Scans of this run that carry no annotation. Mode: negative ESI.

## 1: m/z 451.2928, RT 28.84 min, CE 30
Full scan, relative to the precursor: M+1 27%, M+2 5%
'155.1354': 100
'149.0689': 78
'96.0292': 78
'87.0459': 75

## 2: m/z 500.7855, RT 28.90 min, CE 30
'429.2332': 83
'382.3394': 84
'277.0260': 89
'209.9907': 73
'189.8315': 84
'120.0415': 100
'77.0599': 70
'53.8987': 62

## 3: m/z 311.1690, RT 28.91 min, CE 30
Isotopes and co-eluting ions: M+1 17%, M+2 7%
'311.1687': 100
'292.3655': 3
'285.0724': 4
'249.1702': 4
'183.0112': 8
'174.9552': 5
'94.8899': 3

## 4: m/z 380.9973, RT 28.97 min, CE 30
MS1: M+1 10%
'349.2160': 100
'315.8429': 95
'245.8743': 83
'135.1432': 70
'97.9309': 70
'62.9669': 63
'51.0010': 62

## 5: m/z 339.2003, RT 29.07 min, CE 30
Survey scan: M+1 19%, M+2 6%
'339.2000': 100
'102.9474': 7
'97.9401': 5

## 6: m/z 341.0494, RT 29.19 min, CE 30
'313.0548': 100
'304.2609': 13
'295.0433': 45
'267.0473': 33
'251.0541': 52
'228.9614': 14
'223.0580': 31
'165.0838': 13
'120.1063': 14
'91.0387': 17

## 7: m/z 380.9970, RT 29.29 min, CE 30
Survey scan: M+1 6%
'380.9932': 86
'281.7412': 81
'180.9880': 94
'130.9907': 100
'76.0184': 67
'58.9176': 64
'56.0228': 60
'55.9929': 57

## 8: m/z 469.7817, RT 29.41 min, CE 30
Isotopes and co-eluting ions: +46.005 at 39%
'312.8677': 97
'273.2079': 89
'125.0798': 100
'100.0100': 88
'61.0695': 79

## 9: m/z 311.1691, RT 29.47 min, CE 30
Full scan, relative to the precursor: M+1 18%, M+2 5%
'311.1691': 100
'183.0110': 12
'158.9773': 6
'60.9358': 3

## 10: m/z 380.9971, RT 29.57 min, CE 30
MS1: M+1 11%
'305.5573': 34
'204.4898': 36
'180.9883': 52
'103.1231': 29
'95.8868': 35
'91.5788': 32
'91.5739': 100
'74.7198': 31
'53.4836': 29

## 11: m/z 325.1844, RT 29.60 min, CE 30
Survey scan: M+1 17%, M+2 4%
'325.1847': 100
'279.8560': 12
'193.2321': 3
'188.1653': 3
'188.1445': 3
'181.8957': 3
'73.0273': 3

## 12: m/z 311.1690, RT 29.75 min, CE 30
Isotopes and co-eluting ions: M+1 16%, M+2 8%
'311.1688': 100
'192.1840': 4
'183.0108': 9
'174.9547': 7
'51.9216': 3

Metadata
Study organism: Reticulitermes speratus
Acquired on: Q Exactive
This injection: isolate: KF_MT552; tissue: King food; organism: Reticulitermes speratus
